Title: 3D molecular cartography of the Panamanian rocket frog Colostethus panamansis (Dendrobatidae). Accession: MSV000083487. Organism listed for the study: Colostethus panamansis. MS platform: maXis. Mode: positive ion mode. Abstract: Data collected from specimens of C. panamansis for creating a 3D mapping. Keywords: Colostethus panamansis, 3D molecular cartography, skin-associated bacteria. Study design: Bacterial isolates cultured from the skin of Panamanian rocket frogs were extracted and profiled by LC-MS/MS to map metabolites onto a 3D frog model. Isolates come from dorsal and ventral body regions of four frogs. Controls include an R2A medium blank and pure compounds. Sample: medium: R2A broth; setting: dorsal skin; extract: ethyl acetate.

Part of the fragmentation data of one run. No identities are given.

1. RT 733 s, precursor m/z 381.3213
strong (>30%): 234.145 291.206 336.274
medium (5-30%): 112.094 126.109 144.061 180.125 188.092 207.146 224.162 225.198 235.150 322.255 379.221

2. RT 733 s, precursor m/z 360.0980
strong (>30%): 160.043 239.060 241.078 267.062
medium (5-30%): 186.057 208.095 212.051 213.075 240.066 255.059 257.073 296.087 314.104 342.102

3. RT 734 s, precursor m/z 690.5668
strong (>30%): 549.564 550.574 551.574
medium (5-30%): 101.122 121.117 133.012 215.176 267.110 280.298 311.304 320.162 377.270 404.091 547.556

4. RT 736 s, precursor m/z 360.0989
strong (>30%): 160.043 239.062 240.062 241.075
medium (5-30%): 161.044 208.097 213.080 255.057 257.075 267.062 285.078 314.101 342.100 343.105

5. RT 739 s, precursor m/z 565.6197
strong (>30%): 282.320 299.345 310.355 327.379
medium (5-30%): 123.057 141.103 281.332 283.323 309.369 311.363 328.384 477.285 563.271 563.470

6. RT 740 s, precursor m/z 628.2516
strong (>30%): 223.095 225.074 285.049 299.107 355.121 356.122 359.082
medium (5-30%): 167.076 269.028 281.090 300.105 341.063 357.115 625.364

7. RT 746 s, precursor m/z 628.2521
strong (>30%): 223.094 225.075 285.050 299.103 355.120 356.121
medium (5-30%): 167.078 281.090 300.103 303.063 357.118 359.080 371.155 429.148

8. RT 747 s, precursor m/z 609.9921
strong (>30%): 299.101 355.119 356.123
medium (5-30%): 117.109 118.110 233.209 237.138 239.127 285.053 303.065 357.106 371.151 374.127 607.500

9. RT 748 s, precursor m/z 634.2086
strong (>30%): 223.093 224.097 225.079 226.072 227.069 285.050 287.045 288.046 299.105 300.100 356.124 357.118 358.120 359.114

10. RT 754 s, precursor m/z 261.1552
strong (>30%): 109.076 121.080 121.111 135.109 148.110 150.090 168.097 187.173 189.157 190.098 196.122 207.144 219.227 245.187

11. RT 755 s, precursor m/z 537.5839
strong (>30%): 282.319
medium (5-30%): 281.333 283.325 299.347
weak (<5%): 138.070 165.035 221.137 283.061 284.320 285.085 300.351 461.335 475.307 535.410

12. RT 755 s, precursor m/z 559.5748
strong (>30%): 120.098 173.110 205.107 271.242 276.209 298.089 375.295 386.237 496.408 515.395 521.012 528.645 557.486 557.529

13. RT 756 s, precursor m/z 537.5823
strong (>30%): 282.319
medium (5-30%): 281.336 283.322 299.346
weak (<5%): 123.032 124.104 166.115 167.088 247.139 283.068 300.349 370.283 461.342 461.421

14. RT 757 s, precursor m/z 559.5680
strong (>30%): 180.095 203.084 223.046 232.056 254.259 316.130 321.083 340.299 399.214 404.280 501.430 508.307 525.345 557.507

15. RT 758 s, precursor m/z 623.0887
strong (>30%): 478.055 540.081 558.093
medium (5-30%): 287.993 289.982 331.999 352.005 374.015 394.025 414.033 416.029 456.049 476.054 541.084

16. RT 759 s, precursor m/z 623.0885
strong (>30%): 394.023 478.057 540.083 558.094
medium (5-30%): 287.990 330.003 331.998 352.012 354.006 414.030 416.032 456.052 476.066 541.092

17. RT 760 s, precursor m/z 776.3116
strong (>30%): 299.102 355.118 356.119 359.076
medium (5-30%): 167.079 223.094 285.050 297.127 300.103 357.120 360.083 371.159 415.096 429.148

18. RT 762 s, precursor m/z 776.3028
strong (>30%): 223.095 299.104 355.118 359.081 429.144
medium (5-30%): 167.077 281.090 285.047 301.101 356.121 357.122 360.072 371.154 373.152

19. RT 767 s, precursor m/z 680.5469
strong (>30%): 495.330 551.406 607.471 663.543
medium (5-30%): 439.272 496.335 552.408 553.414 591.365 608.475 609.491 664.559 677.538 678.536

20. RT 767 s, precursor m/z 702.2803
strong (>30%): 223.092 285.049 299.104 355.117
medium (5-30%): 225.074 225.091 303.060 356.123 357.115 359.082 361.087 371.150 373.137 429.145

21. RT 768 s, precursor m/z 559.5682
strong (>30%): 109.110 125.083 155.093 189.188 200.909 248.076 279.153 287.055 361.249 369.179 372.205 453.409 497.210 515.380

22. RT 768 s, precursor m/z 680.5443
strong (>30%): 495.336 496.341 551.401 552.412 607.471 608.478 663.541
medium (5-30%): 439.264 440.273 497.342 609.478 664.543 665.551 677.494

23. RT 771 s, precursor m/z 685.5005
strong (>30%): 235.129 243.057 261.171 383.191 421.184 440.280 497.347 506.343 514.361 517.227 553.403 554.423 608.491 609.456

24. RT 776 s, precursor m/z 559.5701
strong (>30%): 100.094 211.123 223.122 239.135 244.093 267.145 291.121 319.332 323.194 357.194 390.072 445.292 521.151 538.314

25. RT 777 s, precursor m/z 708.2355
strong (>30%): 223.093 299.111 301.101 355.122 356.122 357.123 358.118 359.116 361.082 373.147 374.155 431.147 432.155 663.546

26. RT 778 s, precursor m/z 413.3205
strong (>30%): 95.096 123.059 159.001 189.035 203.075 215.096 224.080 231.098 236.171 299.153 368.310 369.219 387.202 411.266

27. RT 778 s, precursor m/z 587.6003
strong (>30%): 107.096 112.114 253.171 255.152 268.165 271.150 301.057 309.185 336.248 347.125 352.180 457.451 584.348 585.402

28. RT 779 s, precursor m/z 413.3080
strong (>30%): 107.097 135.132 137.073 147.131 165.017 167.009 178.079 251.167 254.186 333.192 355.185 355.329 356.172 411.256

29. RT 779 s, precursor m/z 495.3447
strong (>30%): 96.070 149.114 153.153 163.178 179.091 266.206 283.306 304.035 309.178 345.207 352.237 407.188 433.270 436.316

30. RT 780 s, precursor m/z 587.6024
strong (>30%): 105.087 141.117 181.067 227.157 271.158 283.332 335.132 371.144 383.298 384.186 400.280 407.105 507.325 530.247

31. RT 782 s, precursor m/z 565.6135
strong (>30%): 282.319 310.356
medium (5-30%): 165.107 193.116 272.034 281.338 283.317 299.348 301.358 311.355 327.388 357.196 477.281 517.336

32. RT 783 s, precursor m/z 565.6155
strong (>30%): 281.336 282.323 310.355 311.355
medium (5-30%): 260.112 273.197 292.059 307.360 309.369 327.384 359.151 475.275 477.285 521.344

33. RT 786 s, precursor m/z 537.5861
strong (>30%): 282.321
medium (5-30%): 281.339 283.326 299.348
weak (<5%): 232.046 283.071 283.294 284.327 285.072 300.340 303.171 327.382 379.251 423.173

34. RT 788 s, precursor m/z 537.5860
strong (>30%): 282.320
medium (5-30%): 165.106 281.337 283.319 299.349 300.350 461.341
weak (<5%): 197.105 199.026 249.205 423.194 442.257 446.452 480.305

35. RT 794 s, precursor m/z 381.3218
strong (>30%): 178.115 180.130 206.148 234.147 236.167 291.215 292.216 293.222 336.278 379.317
medium (5-30%): 112.092 126.112 225.193 279.206

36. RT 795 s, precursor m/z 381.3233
strong (>30%): 126.109 234.149 279.211 291.213 336.281
medium (5-30%): 150.119 178.157 225.194 235.157 236.159 292.211 293.220 337.269 379.328

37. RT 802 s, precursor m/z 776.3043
strong (>30%): 299.105 355.125 371.153
medium (5-30%): 149.063 167.082 223.096 225.071 285.052 297.126 356.120 357.122 359.087 360.082 429.150

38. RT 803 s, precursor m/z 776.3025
strong (>30%): 299.106 355.123 359.079 371.158
medium (5-30%): 167.081 223.096 225.074 285.053 297.126 356.127 357.123 360.083 373.141 429.154

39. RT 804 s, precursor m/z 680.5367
strong (>30%): 495.342 496.340 551.408 552.413 607.479 663.555
medium (5-30%): 383.193 439.268 497.352 553.418 608.491 609.489 664.564 678.566

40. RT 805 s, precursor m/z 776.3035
strong (>30%): 223.097 299.106 355.122 356.123 359.083
medium (5-30%): 167.080 225.079 285.053 300.106 357.124 360.084 371.159 373.140 429.153

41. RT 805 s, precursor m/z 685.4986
strong (>30%): 109.038 156.094 165.947 254.033 263.032 267.035 496.356 497.351 552.406 553.419 609.489 665.565 682.389 683.393

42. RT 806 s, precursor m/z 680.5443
strong (>30%): 495.341 496.345 551.412 552.421 607.483 608.485 663.557
medium (5-30%): 439.278 553.427 609.484 664.563 665.553
weak (<5%): 497.353 677.560

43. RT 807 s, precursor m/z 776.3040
strong (>30%): 223.098 299.106 355.123 356.124 359.082
medium (5-30%): 167.081 225.079 285.054 300.109 341.069 357.121 360.083 371.159 429.153

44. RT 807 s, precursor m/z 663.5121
strong (>30%): 439.274 495.342 551.416
medium (5-30%): 234.120 279.234 311.170 362.261 440.254 440.294 496.348 547.364 552.421 553.416 607.489

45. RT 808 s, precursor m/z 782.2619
strong (>30%): 224.098 225.099 285.055 299.106 300.111 301.101 302.108 355.121 356.127 357.125 360.086 361.083 431.147 432.149

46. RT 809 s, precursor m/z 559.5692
strong (>30%): 125.076 153.107 179.096 219.136 229.091 239.119 249.155 367.181 371.138 405.270 411.276 501.485 556.564 557.449

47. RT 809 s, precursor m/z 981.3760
strong (>30%): 225.076 239.130 299.110 355.127 359.083 429.156
medium (5-30%): 167.078 221.121 300.108 301.103 356.124 415.105 430.159 503.179

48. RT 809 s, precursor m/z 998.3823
strong (>30%): 299.106 355.122 356.127 359.082 371.159 373.148 429.154 445.191
medium (5-30%): 167.082 223.104 357.122 360.083 372.159 430.139

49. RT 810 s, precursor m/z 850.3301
strong (>30%): 285.055 299.108 355.128 356.125 359.083 371.157 429.151
medium (5-30%): 207.065 223.096 225.086 286.056 297.127 357.124 373.139

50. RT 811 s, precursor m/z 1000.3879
strong (>30%): 355.125 356.122 371.158
medium (5-30%): 285.052 299.107 300.107 357.122 359.086 360.086 372.162 373.148 374.151 429.159 445.182

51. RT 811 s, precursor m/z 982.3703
strong (>30%): 167.082 221.117 225.077 239.131 299.108 300.109 355.124 359.083 360.085 429.151 504.187
medium (5-30%): 240.135 415.099 430.155

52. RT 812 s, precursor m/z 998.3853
strong (>30%): 223.097 299.106 355.122 356.125 359.083 371.160 429.155
medium (5-30%): 357.126 361.082 372.158 373.145 430.154 431.155 445.190

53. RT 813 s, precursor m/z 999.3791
strong (>30%): 299.106 355.126 356.124 359.084 371.158
medium (5-30%): 223.096 285.051 300.109 357.120 360.082 373.153 429.159 430.152 445.186

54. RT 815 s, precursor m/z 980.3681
strong (>30%): 167.080 225.075 239.132 299.107 300.109 355.126 357.124 359.081 415.101 429.156 430.156 503.186
medium (5-30%): 360.089 431.156

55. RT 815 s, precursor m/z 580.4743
strong (>30%): 116.101 163.101 261.207 282.321 380.301 381.315 562.490
medium (5-30%): 95.099 164.112 185.042 249.119 324.195 443.332 578.758

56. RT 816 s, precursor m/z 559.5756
strong (>30%): 322.285 323.290 340.302
medium (5-30%): 123.057 132.088 147.102 201.094 209.222 285.209 358.313 381.348 428.205 518.290 557.517

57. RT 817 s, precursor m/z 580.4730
strong (>30%): 118.993 133.007 232.059 240.099 254.041 256.142 263.277 280.167 295.137 325.125 373.239 380.309 405.276 519.345

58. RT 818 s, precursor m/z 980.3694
strong (>30%): 167.079 239.133 299.109 355.124 359.088 429.155 503.181
medium (5-30%): 225.074 281.092 300.110 301.107 356.129 415.098 430.148

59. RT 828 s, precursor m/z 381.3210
strong (>30%): 180.132 234.142 291.219 336.276
medium (5-30%): 112.089 126.111 178.112 207.151 225.193 236.163 263.217 279.203 292.221 337.279

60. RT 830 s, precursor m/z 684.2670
strong (>30%): 239.129 299.110 355.129 359.082 360.085 429.157
medium (5-30%): 167.080 225.077 281.093 285.061 356.130 361.071 430.158 681.385
